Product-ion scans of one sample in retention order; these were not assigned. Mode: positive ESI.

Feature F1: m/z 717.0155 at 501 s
157.1270 ... 10000, 551.3239 ... 5884, 99.0860 ... 4363, 177.1198 ... 3872

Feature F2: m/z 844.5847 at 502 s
844.5831 ... 10000, 186.1299 ... 535, 117.0980 ... 500, 175.1333 ... 427, 233.1774 ... 427, 313.1982 ... 314, 215.1501 ... 299

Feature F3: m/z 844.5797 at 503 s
844.5851 ... 10000, 117.0957 ... 434, 175.1384 ... 428, 233.1776 ... 270, 371.2451 ... 261, 186.1288 ... 258

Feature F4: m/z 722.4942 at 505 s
685.4380 ... 10000, 607.3943 ... 5474, 551.3289 ... 4907, 495.2686 ... 4319, 663.4571 ... 3530, 719.4970 ... 3230, 608.3977 ... 2532, 686.4411 ... 2520, 719.9971 ... 1987, 664.4557 ... 1543, 552.3414 ... 1279, 720.5017 ... 1016, 496.2678 ... 984, 439.1997 ... 904

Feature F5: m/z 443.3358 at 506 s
443.3339 ... 10000, 352.6816 ... 9888, 353.1839 ... 5029, 353.6778 ... 3313, 354.1828 ... 2537, 264.1066 ... 1624, 399.2414 ... 1407, 354.6741 ... 1367, 248.0742 ... 927, 403.2012 ... 579, 355.1775 ... 546, 441.3192 ... 513, 345.6747 ... 500

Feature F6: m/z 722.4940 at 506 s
685.4374 ... 10000, 551.3289 ... 4287, 663.4525 ... 4016, 607.3940 ... 3701, 495.2699 ... 2418, 719.4970 ... 2157, 608.3942 ... 2058, 719.9928 ... 1479, 552.3320 ... 1366, 664.4589 ... 1250, 686.4402 ... 1246, 720.5003 ... 1209, 496.2720 ... 801, 439.2007 ... 514

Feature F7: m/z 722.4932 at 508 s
685.4361 ... 10000, 607.3927 ... 5742, 551.3334 ... 4800, 663.4540 ... 4341, 495.2650 ... 3457, 664.4606 ... 2610, 686.4406 ... 2212, 608.3929 ... 2056, 552.3318 ... 1714, 719.4958 ... 1279, 496.2744 ... 922, 719.9906 ... 866, 720.5010 ... 725, 609.4012 ... 576

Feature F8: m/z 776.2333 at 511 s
355.0725 ... 10000, 299.0642 ... 5728, 223.0677 ... 4382, 359.0310 ... 3828, 356.0722 ... 3635, 371.1035 ... 3457, 357.0712 ... 2532, 285.0132 ... 2271, 429.0919 ... 2205, 300.0651 ... 1477, 372.1040 ... 1256, 360.0305 ... 1238, 225.0471 ... 1213, 297.0871 ... 1163

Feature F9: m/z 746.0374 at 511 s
157.1260 ... 10000, 177.1235 ... 6665, 299.0622 ... 4749, 215.1670 ... 4597, 608.3800 ... 4495, 99.0851 ... 4092, 431.0909 ... 3838, 685.4407 ... 3838

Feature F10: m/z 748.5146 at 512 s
748.5187 ... 10000, 157.1259 ... 716, 429.2838 ... 447

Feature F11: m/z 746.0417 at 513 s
157.1274 ... 10000, 607.3918 ... 3718, 99.0850 ... 3682

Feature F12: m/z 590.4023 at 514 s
590.4016 ... 10000, 587.5496 ... 5809, 588.5528 ... 3045, 588.3896 ... 935, 588.8887 ... 671, 117.0954 ... 647, 421.2366 ... 458

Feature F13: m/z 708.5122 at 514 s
706.4847 ... 10000, 706.1501 ... 7949, 706.8259 ... 6377, 607.3903 ... 3960, 663.4551 ... 3630, 551.3307 ... 3523, 495.2649 ... 3337, 664.4543 ... 2131, 608.3978 ... 1771, 552.3293 ... 1262, 705.4868 ... 709, 705.8071 ... 634, 496.2646 ... 603, 409.2785 ... 597

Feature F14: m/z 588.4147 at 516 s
558.0176 ... 10000, 505.3322 ... 5467, 107.9726 ... 5267

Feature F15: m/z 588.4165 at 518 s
558.0147 ... 10000, 117.0927 ... 4756, 186.1305 ... 3819, 389.2510 ... 3089

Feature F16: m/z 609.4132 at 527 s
609.4142 ... 10000, 117.0963 ... 499, 81.0373 ... 259, 606.4182 ... 249

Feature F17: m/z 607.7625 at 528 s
117.0939 ... 10000, 605.4174 ... 7939, 604.4182 ... 6611, 429.2820 ... 4163

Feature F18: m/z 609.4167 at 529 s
609.4155 ... 10000, 117.0964 ... 637, 175.1358 ... 274, 389.2451 ... 217, 233.1818 ... 197

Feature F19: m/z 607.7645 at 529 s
605.4232 ... 10000, 117.0966 ... 8745, 175.1375 ... 4438, 487.3346 ... 3767, 604.4087 ... 3723, 215.1471 ... 3633

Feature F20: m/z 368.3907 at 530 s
368.3930 ... 10000, 312.3294 ... 1702, 130.1628 ... 1332, 256.2670 ... 600, 313.3325 ... 500, 183.1932 ... 181, 172.1719 ... 155

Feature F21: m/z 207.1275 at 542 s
148.0903 ... 10000, 165.1181 ... 6426, 83.0658 ... 4656, 124.0929 ... 2664, 149.0958 ... 764, 166.0970 ... 571, 150.0679 ... 558, 84.0488 ... 505

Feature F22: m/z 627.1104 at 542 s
624.0310 ... 10000, 625.0452 ... 2961, 285.0117 ... 2832, 355.0715 ... 2766, 359.0263 ... 2766, 223.0683 ... 2554, 299.0646 ... 2505, 623.0258 ... 2046, 175.1395 ... 1588, 487.3308 ... 1571, 225.0481 ... 1555, 625.4247 ... 1505, 313.2011 ... 1359, 371.1132 ... 1342

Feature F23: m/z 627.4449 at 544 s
624.0375 ... 10000, 175.1354 ... 4045, 117.0975 ... 3398, 285.0101 ... 2847, 355.0713 ... 2800, 225.0473 ... 2136, 73.0534 ... 1683, 359.0273 ... 1635, 371.1080 ... 1359, 223.0689 ... 1343, 467.3046 ... 1311, 299.0638 ... 1278, 389.2443 ... 1278, 233.1787 ... 1262

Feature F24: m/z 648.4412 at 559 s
648.4436 ... 10000, 608.4226 ... 4394, 609.4214 ... 2497, 117.0980 ... 633, 646.9261 ... 447, 175.1360 ... 442, 610.4311 ... 414

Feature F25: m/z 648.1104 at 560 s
648.1105 ... 10000, 608.4220 ... 2426, 175.1380 ... 1055, 609.4244 ... 878, 117.0967 ... 469, 646.4321 ... 469

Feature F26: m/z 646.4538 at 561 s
175.1363 ... 10000, 233.1780 ... 6499, 117.0961 ... 5542, 331.2202 ... 4834, 608.4279 ... 4834

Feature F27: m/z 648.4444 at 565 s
648.4427 ... 10000, 117.0968 ... 467, 646.4320 ... 390, 646.9243 ... 279, 313.2049 ... 232, 186.1284 ... 217, 608.4244 ... 197, 233.1783 ... 186, 525.3495 ... 169, 175.1379 ... 162, 429.2796 ... 159, 563.3792 ... 159, 255.1571 ... 152, 632.4264 ... 137

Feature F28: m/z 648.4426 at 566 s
648.4440 ... 10000, 233.1788 ... 298, 646.4359 ... 287, 646.9315 ... 285, 175.1337 ... 274, 117.0955 ... 224, 313.2016 ... 217, 186.1272 ... 198, 215.1485 ... 198, 80.9540 ... 131, 291.2167 ... 125, 447.2913 ... 122, 115.0829 ... 120, 255.1603 ... 115

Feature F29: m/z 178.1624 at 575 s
149.1234 ... 10000, 178.1622 ... 6445, 148.1153 ... 2218, 134.1008 ... 1027, 150.1269 ... 1018, 135.1086 ... 417, 136.1143 ... 343, 162.1340 ... 252, 163.1401 ... 247

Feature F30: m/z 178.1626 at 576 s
149.1243 ... 10000, 178.1630 ... 5850, 148.1165 ... 1273, 150.1269 ... 1143, 134.0988 ... 731, 135.1055 ... 552, 120.0851 ... 321, 136.1121 ... 272, 91.0606 ... 187

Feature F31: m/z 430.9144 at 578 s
158.9678 ... 10000, 90.9825 ... 9097, 226.9534 ... 5054, 429.3112 ... 1646, 429.2858 ... 1449, 184.8919 ... 984, 162.0533 ... 551

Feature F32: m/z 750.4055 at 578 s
709.3793 ... 10000, 711.3802 ... 4966, 710.3837 ... 4495, 712.3813 ... 1930, 226.9562 ... 907, 216.9249 ... 518, 158.9684 ... 286, 352.8918 ... 228, 713.3766 ... 219, 709.2477 ... 210, 140.0728 ... 181, 410.8599 ... 181, 711.2576 ... 171, 342.8686 ... 165

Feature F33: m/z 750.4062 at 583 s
709.3806 ... 10000, 711.3803 ... 4753, 710.3859 ... 4434, 712.3829 ... 1467, 709.2701 ... 275, 226.9534 ... 194, 713.3834 ... 183, 693.3295 ... 146, 140.0724 ... 129, 158.9639 ... 121, 695.3521 ... 103

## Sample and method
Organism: Staphylococcus aureus
Acquired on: maXis
Study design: Untargeted metabolomics of Staphylococcus aureus grown in cation-adjusted Mueller-Hinton broth (CA-MHB) as part of an antimicrobial resistance metabolomics project.
Preparation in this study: Untargeted reversed-phase C18 HRLC-MS/MS on a maXis instrument.
Sample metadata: medium: CA-MHB; method: RP-C18 untargeted HRLC-MS/MS, maXis
Data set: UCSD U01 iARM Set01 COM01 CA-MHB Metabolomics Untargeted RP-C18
